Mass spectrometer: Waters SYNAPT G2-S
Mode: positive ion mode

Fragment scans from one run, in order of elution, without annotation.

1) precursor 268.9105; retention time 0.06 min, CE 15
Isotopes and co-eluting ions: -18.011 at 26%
116.925 157
128.868 172
131.913 146
132.904 999
149.906 147
157.135 213
164.926 145
166.936 162
175.159 147
182.936 157
200.916 223
209.116 183
210.883 259
219.805 137

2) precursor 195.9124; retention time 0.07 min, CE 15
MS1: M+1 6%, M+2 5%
120.951 547
120.955 999
133.946 744
136.930 338
136.936 693
138.951 286
139.951 954
139.962 515

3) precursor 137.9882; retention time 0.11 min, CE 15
102.576 646
105.641 744
106.546 294
111.245 274
112.302 447
116.972 470
124.489 529
126.852 999
128.436 313
128.952 274

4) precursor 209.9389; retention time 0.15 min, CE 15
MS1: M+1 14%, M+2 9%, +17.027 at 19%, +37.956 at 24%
104.961 734
118.919 190
122.951 190
132.902 454
149.906 405
150.906 263
150.914 999
158.944 240
171.825 266
173.921 177

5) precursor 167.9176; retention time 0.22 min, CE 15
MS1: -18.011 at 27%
107.085 999

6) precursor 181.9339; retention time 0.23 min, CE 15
122.944 999
167.914 695

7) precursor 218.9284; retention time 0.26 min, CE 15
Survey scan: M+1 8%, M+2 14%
114.948 784
118.923 524
120.955 568
121.028 415
122.910 350
136.932 999
149.909 742
150.914 328
162.070 654
172.865 350
194.061 393
196.129 590
201.009 306
204.077 677

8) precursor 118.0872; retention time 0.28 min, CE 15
118.087 999

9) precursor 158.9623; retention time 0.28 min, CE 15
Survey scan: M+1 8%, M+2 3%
103.011 696
107.049 726
115.055 999
135.042 454

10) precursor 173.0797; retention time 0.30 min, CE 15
100.932 999
107.065 441
116.930 418
118.884 418
124.095 720
130.943 883
130.974 624
130.981 390
133.892 558
136.935 325
145.999 837
148.088 441

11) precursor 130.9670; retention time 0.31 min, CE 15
115.055 999

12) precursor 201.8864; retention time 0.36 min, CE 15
120.955 624
130.956 375
134.895 375
143.973 999
154.994 624

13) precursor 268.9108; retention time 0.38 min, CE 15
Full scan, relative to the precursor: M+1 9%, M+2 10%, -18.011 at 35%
125.863 313
128.955 252
132.901 270
141.139 261
142.903 252
149.908 365
158.099 235
187.208 270
195.838 356
195.916 321
198.930 330
210.881 999
210.886 281
244.198 243

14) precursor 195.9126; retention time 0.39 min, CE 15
116.930 264
118.921 543
118.925 390
120.919 347
138.963 999
139.118 333
175.092 250

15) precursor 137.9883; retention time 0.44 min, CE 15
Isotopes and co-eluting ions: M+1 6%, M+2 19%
100.930 999
118.036 717
123.069 410
134.463 743

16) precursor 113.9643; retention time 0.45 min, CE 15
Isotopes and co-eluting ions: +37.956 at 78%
99.995 652
113.963 999

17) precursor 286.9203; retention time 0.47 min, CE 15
152.903 69
190.872 69
200.889 61
209.874 999
210.150 44
210.872 105
210.879 147
211.877 54
212.878 74
227.885 503
229.874 94
233.855 44
254.877 45
269.912 67

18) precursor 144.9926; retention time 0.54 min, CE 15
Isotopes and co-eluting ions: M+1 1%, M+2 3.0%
115.979 395
118.062 349
126.044 999
129.020 929
129.072 557
143.069 558

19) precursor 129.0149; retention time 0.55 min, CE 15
112.923 999

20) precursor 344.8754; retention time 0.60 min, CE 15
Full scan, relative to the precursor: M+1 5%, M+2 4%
112.923 434
124.941 270
153.037 434
164.922 999
176.887 632
192.879 709
204.896 517
208.038 410
220.869 253
220.876 670
221.874 314
238.885 560
300.830 471
300.836 580

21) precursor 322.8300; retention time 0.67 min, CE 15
100.027 219
121.010 184
140.923 245
158.998 175
173.030 202
175.958 202
180.898 249
180.906 338
186.912 999
196.867 263
220.860 368
265.103 210
283.019 210
321.169 202

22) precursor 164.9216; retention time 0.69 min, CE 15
160.720 999

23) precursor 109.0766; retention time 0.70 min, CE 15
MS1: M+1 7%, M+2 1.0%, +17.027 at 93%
109.041 999

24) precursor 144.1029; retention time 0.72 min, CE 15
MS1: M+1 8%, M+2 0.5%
102.056 22
144.102 999

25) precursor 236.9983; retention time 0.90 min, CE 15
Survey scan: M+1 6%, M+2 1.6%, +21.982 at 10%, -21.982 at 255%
102.040 434
110.035 999
135.080 405
136.075 579
144.101 492
153.069 695
170.093 492
175.077 579
178.100 811
179.074 492
179.082 565
196.097 478
220.097 405
224.104 449

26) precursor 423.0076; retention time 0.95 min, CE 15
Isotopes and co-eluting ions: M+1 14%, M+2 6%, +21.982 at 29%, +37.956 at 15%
102.986 72
124.992 999
126.973 81
150.972 72
168.980 141
175.121 92
178.000 88
186.989 68
187.041 70
187.996 75
191.005 140
192.009 97
234.966 64
235.031 64

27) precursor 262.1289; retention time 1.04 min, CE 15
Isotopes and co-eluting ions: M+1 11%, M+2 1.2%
119.051 333
123.044 92
132.847 83
134.061 79
136.076 999
137.079 187
177.076 115
201.958 148
202.929 75
215.143 108
216.035 184
218.062 201
218.067 123
224.140 106

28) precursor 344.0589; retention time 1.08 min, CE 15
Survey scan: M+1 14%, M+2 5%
122.061 265
124.074 203
134.023 209
145.965 186
151.078 214
152.036 378
152.057 999
153.039 186
157.034 209
170.045 530
171.114 276
215.018 632
280.077 276
326.083 265

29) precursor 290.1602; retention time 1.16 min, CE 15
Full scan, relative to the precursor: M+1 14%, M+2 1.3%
102.944 803
105.947 820
107.049 714
111.044 749
111.959 891
114.067 856
116.072 767
134.021 820
157.028 678
164.009 803
173.974 999
184.042 642
213.080 624
280.991 749

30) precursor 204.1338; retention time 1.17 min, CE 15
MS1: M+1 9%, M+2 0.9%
112.113 288
124.076 711
124.993 796
127.090 322
128.002 271
130.067 999
144.053 285
144.999 593
157.077 356
162.011 305
164.006 372
176.063 339
193.031 440
204.138 305

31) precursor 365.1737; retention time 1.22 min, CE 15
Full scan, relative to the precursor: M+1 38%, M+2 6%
130.065 174
136.051 132
142.951 153
144.101 143
150.053 136
184.074 146
185.083 153
201.043 150
209.049 160
223.010 139
247.018 148
325.989 132
349.089 150
365.171 999

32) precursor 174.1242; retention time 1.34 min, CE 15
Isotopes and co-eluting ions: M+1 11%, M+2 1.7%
103.054 470
104.074 313
112.022 217
117.981 241
130.065 999
137.981 180
146.061 289
160.100 349
174.123 205

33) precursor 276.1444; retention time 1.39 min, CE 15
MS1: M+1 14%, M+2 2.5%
115.038 288
161.107 379
171.054 299
171.092 518
172.093 432
174.880 299
188.119 390
191.016 251
198.051 347
201.047 315
209.024 361
260.103 383
261.105 283
276.145 999

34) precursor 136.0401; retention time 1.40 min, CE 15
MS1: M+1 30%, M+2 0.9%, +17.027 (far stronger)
105.058 660
110.034 619
119.033 999
119.040 764
122.026 619

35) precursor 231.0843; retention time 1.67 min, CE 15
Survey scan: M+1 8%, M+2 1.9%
109.079 21
125.006 35
125.015 22
126.038 23
126.931 22
130.907 21
138.093 31
144.075 30
156.082 22
163.042 21
170.062 32
173.082 26
180.033 22
231.085 999

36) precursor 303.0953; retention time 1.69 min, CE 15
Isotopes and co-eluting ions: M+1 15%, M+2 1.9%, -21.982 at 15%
110.072 274
127.039 220
138.001 591
152.017 475
156.012 541
180.012 415
184.006 999
198.022 369
202.018 270
240.033 545
244.027 993
244.033 251
268.030 277
286.038 149

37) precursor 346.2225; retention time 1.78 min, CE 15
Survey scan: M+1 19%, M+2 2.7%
120.036 355
132.044 374
138.094 463
195.018 413
201.121 999
201.953 369
213.061 420
231.076 463
242.098 543
284.113 362
327.114 326
327.121 605
328.110 382
346.221 666

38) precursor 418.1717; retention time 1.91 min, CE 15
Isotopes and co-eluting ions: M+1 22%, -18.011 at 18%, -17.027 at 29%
110.072 358
120.084 449
154.065 394
156.076 417
156.079 410
187.090 354
197.072 999
204.104 523
223.076 403
225.066 716
245.131 369
246.112 420
292.053 335
296.062 500

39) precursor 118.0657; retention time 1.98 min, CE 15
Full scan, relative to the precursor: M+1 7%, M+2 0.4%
103.054 949
118.064 999

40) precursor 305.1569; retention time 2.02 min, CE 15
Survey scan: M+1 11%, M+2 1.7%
138.002 5
244.029 6
305.157 999

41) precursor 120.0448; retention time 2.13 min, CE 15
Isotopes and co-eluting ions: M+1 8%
102.048 560
105.071 999
106.068 585
107.047 585

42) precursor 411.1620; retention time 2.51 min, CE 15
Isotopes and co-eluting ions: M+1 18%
102.937 13
126.023 20
179.057 22
190.004 15
201.073 13
235.099 15
235.131 999
236.132 72
236.139 50
237.111 15
237.135 14
239.127 16
241.844 20
411.164 116

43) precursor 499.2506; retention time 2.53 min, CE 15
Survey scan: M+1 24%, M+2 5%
136.078 101
180.105 145
200.948 110
241.118 108
292.067 124
323.144 352
323.188 118
323.218 999
324.223 269
325.161 228
362.094 112
428.134 159
468.080 126
499.247 379

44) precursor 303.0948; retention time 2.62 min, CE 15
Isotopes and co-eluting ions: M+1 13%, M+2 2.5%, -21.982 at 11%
108.083 602
121.069 563
123.836 717
129.069 999
134.064 717
137.026 756
147.097 602
159.080 692
159.089 730
163.007 730
194.096 577
214.088 615
216.068 640
244.032 602

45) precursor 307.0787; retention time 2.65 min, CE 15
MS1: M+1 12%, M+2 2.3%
103.055 36
129.070 40
147.012 208
147.016 51
147.983 851
163.007 999
164.011 103
165.992 56
165.996 41
173.032 45
181.010 37
195.082 47
199.023 69
226.969 113

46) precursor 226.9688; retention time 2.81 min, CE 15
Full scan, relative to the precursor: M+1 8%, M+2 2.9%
115.054 104
121.067 72
123.046 45
147.985 999
153.070 56
155.085 89
165.072 63
165.997 59
167.066 86
167.071 402
168.073 65
196.233 51
204.102 57
205.143 50

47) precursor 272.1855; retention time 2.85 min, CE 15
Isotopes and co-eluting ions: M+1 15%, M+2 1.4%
123.043 549
124.008 929
137.061 577
138.093 659
138.099 558
146.060 999
147.010 662
151.008 774
179.032 521
181.069 858
189.968 746
225.073 842
226.078 535
232.141 675

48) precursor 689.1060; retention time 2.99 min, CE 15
120.081 822
136.075 767
159.092 566
292.138 652
626.276 520
658.299 469
658.514 530
666.070 609
666.695 755
676.661 469
680.299 597
683.309 999
683.501 997
685.708 664

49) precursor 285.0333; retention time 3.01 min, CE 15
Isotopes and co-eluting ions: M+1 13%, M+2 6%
103.056 328
111.047 234
117.070 234
121.065 246
131.087 246
134.955 246
160.006 284
181.052 999
181.059 666
188.128 297
202.993 246
215.123 423
225.043 271
271.125 417

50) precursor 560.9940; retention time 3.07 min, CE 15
130.027 368
176.072 628
238.170 406
250.132 368
269.112 636
285.075 375
352.375 406
359.124 421
369.202 999
389.248 490
463.755 383
466.274 625
487.221 559
540.783 375

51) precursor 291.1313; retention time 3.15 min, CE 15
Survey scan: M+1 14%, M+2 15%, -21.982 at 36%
105.071 370
107.088 220
131.048 226
133.100 213
135.010 327
145.032 287
145.102 341
149.045 253
159.010 224
159.119 268
165.021 209
233.011 224
274.099 233
291.131 999

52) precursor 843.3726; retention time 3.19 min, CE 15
803.116 23
814.898 20
826.366 27
832.609 44
836.619 43
836.875 20
837.126 27
838.624 27
839.113 29
839.365 43
839.607 21
839.619 64
840.180 19
843.373 999

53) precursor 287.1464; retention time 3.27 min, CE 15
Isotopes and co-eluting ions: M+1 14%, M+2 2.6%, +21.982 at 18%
136.090 68
137.060 71
142.064 76
147.085 62
189.160 66
201.096 113
204.985 89
209.874 96
209.995 97
213.117 65
215.126 768
243.078 58
243.142 62
287.147 999

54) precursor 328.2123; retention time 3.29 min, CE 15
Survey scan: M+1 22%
115.022 115
125.048 140
126.055 166
133.055 121
137.061 120
138.056 284
140.071 253
150.056 155
151.063 261
152.053 93
156.046 88
184.042 999
209.874 164
210.134 99

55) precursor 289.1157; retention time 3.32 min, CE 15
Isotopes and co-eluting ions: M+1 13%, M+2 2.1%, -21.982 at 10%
108.907 141
126.021 141
173.032 105
175.045 125
177.060 115
177.996 100
190.019 103
201.098 185
202.081 166
202.103 120
214.200 100
247.104 256
277.718 244
289.117 999

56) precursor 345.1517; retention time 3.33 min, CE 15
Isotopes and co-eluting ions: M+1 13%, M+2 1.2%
121.103 164
131.086 66
139.111 148
161.097 71
162.056 114
173.081 67
184.083 63
185.120 120
243.082 136
261.096 76
269.136 71
294.729 74
330.107 80
345.152 999

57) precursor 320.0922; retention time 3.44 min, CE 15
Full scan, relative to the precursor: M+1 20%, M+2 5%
108.091 356
132.084 356
143.086 288
144.083 310
147.047 749
183.005 348
186.024 672
193.055 767
196.098 999
211.064 288
223.066 471
287.059 295
302.139 333
320.091 928

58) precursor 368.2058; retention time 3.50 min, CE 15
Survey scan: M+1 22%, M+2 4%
119.085 329
148.113 188
170.060 199
179.038 188
189.063 188
189.092 380
191.104 305
197.015 180
200.962 215
202.017 203
288.059 999
289.061 266
312.288 164
368.205 759

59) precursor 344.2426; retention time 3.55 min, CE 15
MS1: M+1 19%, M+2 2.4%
141.071 450
160.053 421
163.026 813
168.081 480
170.059 999
181.010 539
181.098 500
202.018 441
219.113 666
229.100 500
251.183 627
267.143 411
301.078 421
344.244 656

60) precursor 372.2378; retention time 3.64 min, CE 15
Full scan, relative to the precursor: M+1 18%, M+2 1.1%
115.068 598
144.101 999
144.105 754
152.987 810
172.105 694
191.080 829
195.068 810
203.037 733
205.113 617
216.940 887
217.101 752
273.063 636
289.092 790
336.128 617

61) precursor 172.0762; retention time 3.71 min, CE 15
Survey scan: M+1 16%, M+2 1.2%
106.072 687
113.965 749
116.063 593
131.049 468
141.051 500
145.102 656
160.089 999
172.074 718

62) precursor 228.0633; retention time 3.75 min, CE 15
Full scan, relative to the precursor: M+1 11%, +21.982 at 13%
114.090 483
116.062 450
117.058 721
130.900 435
142.076 548
157.979 612
159.042 741
159.995 999
167.914 589
177.910 644
188.017 596
192.143 530
213.113 500
222.855 790

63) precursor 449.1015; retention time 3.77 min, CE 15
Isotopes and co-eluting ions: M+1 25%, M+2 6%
103.054 158
133.066 161
141.021 163
147.040 211
147.047 346
152.106 215
153.019 997
171.042 166
179.071 163
189.055 539
273.077 446
273.146 233
274.145 999
275.152 188

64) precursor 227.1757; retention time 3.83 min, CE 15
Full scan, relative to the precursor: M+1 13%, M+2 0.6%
112.900 581
128.923 604
130.067 651
134.096 465
137.027 790
148.044 767
150.949 465
152.057 581
152.065 674
154.066 558
164.993 999
169.925 720
184.074 558
214.920 720

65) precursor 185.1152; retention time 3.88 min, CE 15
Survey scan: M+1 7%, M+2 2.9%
103.098 591
111.098 714
117.068 612
121.102 672
127.964 673
129.040 629
129.069 652
134.999 632
139.980 714
140.052 652
150.192 999
154.054 591
154.075 652
174.904 612

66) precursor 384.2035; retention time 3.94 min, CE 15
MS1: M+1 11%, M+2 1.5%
100.944 257
105.071 339
105.873 303
143.106 241
144.099 236
178.093 236
193.047 277
194.154 257
207.100 457
237.187 257
257.134 313
259.087 236
271.012 257
384.199 999

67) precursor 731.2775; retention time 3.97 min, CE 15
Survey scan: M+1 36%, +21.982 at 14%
291.943 691
303.977 823
317.167 999
369.148 922
391.130 823
459.114 676
560.648 661
631.947 779
655.038 779
666.277 676
704.818 896
707.328 646
724.471 749
731.275 955

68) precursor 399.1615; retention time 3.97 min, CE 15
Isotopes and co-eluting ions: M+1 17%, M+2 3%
115.056 745
131.000 660
160.886 677
171.009 625
223.132 610
264.066 779
277.065 610
277.126 660
286.151 914
292.077 779
302.153 779
350.151 999
357.978 643
360.093 677

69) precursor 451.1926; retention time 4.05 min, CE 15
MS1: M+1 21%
141.065 359
154.003 316
206.035 316
217.044 297
227.058 848
249.110 303
276.163 495
277.137 330
277.144 586
277.176 538
278.142 464
278.175 999
279.154 928
379.148 297

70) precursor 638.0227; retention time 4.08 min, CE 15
117.067 360
141.103 416
145.061 592
159.112 505
175.120 441
214.082 957
232.093 323
285.155 799
313.152 284
453.112 297
486.300 455
543.326 999
613.373 862
613.872 500

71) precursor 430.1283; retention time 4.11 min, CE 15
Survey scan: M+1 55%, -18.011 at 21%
123.010 173
123.014 620
126.971 250
178.967 273
191.074 999
208.027 135
209.085 756
210.087 204
227.062 168
253.141 133
255.154 144
297.102 248
385.114 237
391.136 537

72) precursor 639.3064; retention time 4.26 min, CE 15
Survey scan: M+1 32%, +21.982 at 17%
152.032 29
193.121 29
249.127 19
249.144 55
269.110 25
276.122 52
293.147 999
294.150 190
315.130 46
369.152 104
370.157 20
371.155 23
371.169 33
503.546 18

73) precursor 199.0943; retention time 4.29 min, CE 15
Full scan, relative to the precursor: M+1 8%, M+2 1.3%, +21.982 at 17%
100.958 518
115.054 999
117.069 660
127.056 464
128.144 839
129.069 500
131.073 749
139.040 464
139.056 482
143.085 660
149.906 714
152.078 410
155.084 553
199.092 577

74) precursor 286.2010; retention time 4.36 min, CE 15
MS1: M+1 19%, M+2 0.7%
111.992 279
142.078 285
156.055 523
164.976 306
170.920 326
175.075 279
186.135 265
200.123 245
209.868 290
227.884 285
242.783 353
264.138 251
270.831 265
286.202 999

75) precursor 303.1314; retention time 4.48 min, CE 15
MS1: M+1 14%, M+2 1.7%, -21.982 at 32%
144.057 81
148.007 77
153.016 66
153.020 69
161.097 65
175.837 63
180.101 63
209.875 73
214.061 89
215.116 204
216.099 138
216.118 117
261.121 146
303.134 999

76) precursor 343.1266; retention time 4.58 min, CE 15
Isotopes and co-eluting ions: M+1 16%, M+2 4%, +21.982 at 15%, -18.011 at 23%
125.999 569
174.058 999
199.023 468
199.049 468
199.078 455
201.996 556
212.992 544
214.877 544
218.046 809
282.986 519
283.110 721
303.048 481
324.026 556
328.172 531

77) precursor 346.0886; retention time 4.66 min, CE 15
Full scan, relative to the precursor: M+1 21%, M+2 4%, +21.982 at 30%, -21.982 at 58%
108.090 541
112.975 654
135.116 381
141.017 999
153.126 493
170.081 481
176.043 493
182.107 518
199.117 395
211.865 518
236.097 419
253.105 432
253.198 432
290.047 407

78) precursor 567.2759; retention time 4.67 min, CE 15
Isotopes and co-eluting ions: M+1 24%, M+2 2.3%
149.006 61
223.095 56
230.089 77
245.050 70
311.150 71
356.135 68
362.052 64
373.107 64
384.223 59
391.245 999
392.247 297
393.250 61
498.048 70
567.272 106

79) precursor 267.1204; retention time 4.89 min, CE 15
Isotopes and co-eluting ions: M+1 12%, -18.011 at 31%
105.137 130
109.053 210
145.100 206
153.018 168
154.165 222
163.064 279
175.063 287
185.886 153
190.796 191
201.969 145
207.087 184
250.858 206
264.022 222
267.122 999

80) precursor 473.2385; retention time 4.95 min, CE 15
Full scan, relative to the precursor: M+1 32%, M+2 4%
121.090 69
123.056 948
124.059 64
124.076 136
138.092 150
166.088 144
169.062 499
170.065 82
180.103 999
181.105 117
245.166 204
297.167 118
305.185 318
411.239 89

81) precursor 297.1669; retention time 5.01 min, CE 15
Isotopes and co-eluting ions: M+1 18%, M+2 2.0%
119.019 330
128.049 398
132.904 718
138.981 388
163.008 473
177.113 340
181.032 330
183.069 330
208.807 475
219.073 369
221.047 485
229.063 359
236.797 320
297.168 999

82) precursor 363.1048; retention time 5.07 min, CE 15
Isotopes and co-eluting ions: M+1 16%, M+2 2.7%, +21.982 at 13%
131.090 460
166.935 563
167.039 900
172.029 504
187.012 563
188.015 519
194.038 460
199.017 597
230.156 771
232.032 534
264.088 563
294.849 504
332.709 578
363.105 999

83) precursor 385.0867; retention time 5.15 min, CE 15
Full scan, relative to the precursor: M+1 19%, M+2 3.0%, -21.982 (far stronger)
120.095 632
135.034 591
165.032 591
174.073 571
209.874 652
218.084 816
220.916 999
234.969 571
265.076 816
285.025 591
307.011 571
310.097 591
318.113 591
352.962 571

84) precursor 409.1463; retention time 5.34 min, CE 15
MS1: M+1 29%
148.095 116
204.958 122
232.859 127
233.113 744
233.120 214
234.122 274
235.131 999
235.136 242
241.075 116
273.857 127
288.054 166
305.089 114
351.152 145
391.189 114

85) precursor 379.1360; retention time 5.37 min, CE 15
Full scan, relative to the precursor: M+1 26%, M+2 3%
137.058 253
157.100 198
159.079 383
163.076 183
190.191 253
207.098 248
207.162 183
217.087 198
247.065 208
288.283 253
315.157 218
342.061 213
370.170 188
379.134 999

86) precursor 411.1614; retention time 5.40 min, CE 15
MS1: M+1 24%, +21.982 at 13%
119.087 196
132.959 150
165.069 181
187.152 131
188.966 312
218.111 150
235.131 999
235.136 224
237.075 196
237.146 273
278.135 204
284.011 158
298.982 162
307.146 196

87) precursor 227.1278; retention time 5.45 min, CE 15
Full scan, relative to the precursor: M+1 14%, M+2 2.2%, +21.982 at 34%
100.959 557
123.120 365
132.903 788
136.085 711
140.918 365
147.080 498
147.912 365
149.910 615
159.115 596
165.070 711
167.914 634
180.084 457
185.133 423
201.060 999

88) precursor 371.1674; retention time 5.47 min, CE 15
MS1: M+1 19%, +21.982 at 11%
157.010 51
162.003 51
162.999 191
195.135 623
196.141 180
199.021 304
217.031 232
217.039 58
217.082 49
225.080 65
239.065 62
274.151 51
353.965 51
371.164 999

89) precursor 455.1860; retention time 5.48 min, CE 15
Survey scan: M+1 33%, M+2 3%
134.986 215
138.094 322
148.076 220
165.025 215
172.955 339
202.085 638
203.107 215
241.061 220
277.981 333
279.155 999
280.162 322
315.171 277
391.126 248
396.151 226

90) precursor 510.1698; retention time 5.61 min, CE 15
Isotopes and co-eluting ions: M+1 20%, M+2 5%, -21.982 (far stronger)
149.096 606
195.050 589
201.993 892
223.067 724
227.052 758
318.206 854
319.157 808
335.176 999
345.179 876
347.108 707
452.373 808
465.166 674
471.107 606
495.173 589

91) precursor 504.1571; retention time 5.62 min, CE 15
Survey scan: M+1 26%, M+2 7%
173.076 856
202.043 698
223.842 967
227.252 761
237.993 936
269.050 888
305.015 967
323.200 856
331.145 746
354.738 793
424.133 730
434.245 999
464.239 714
468.258 841
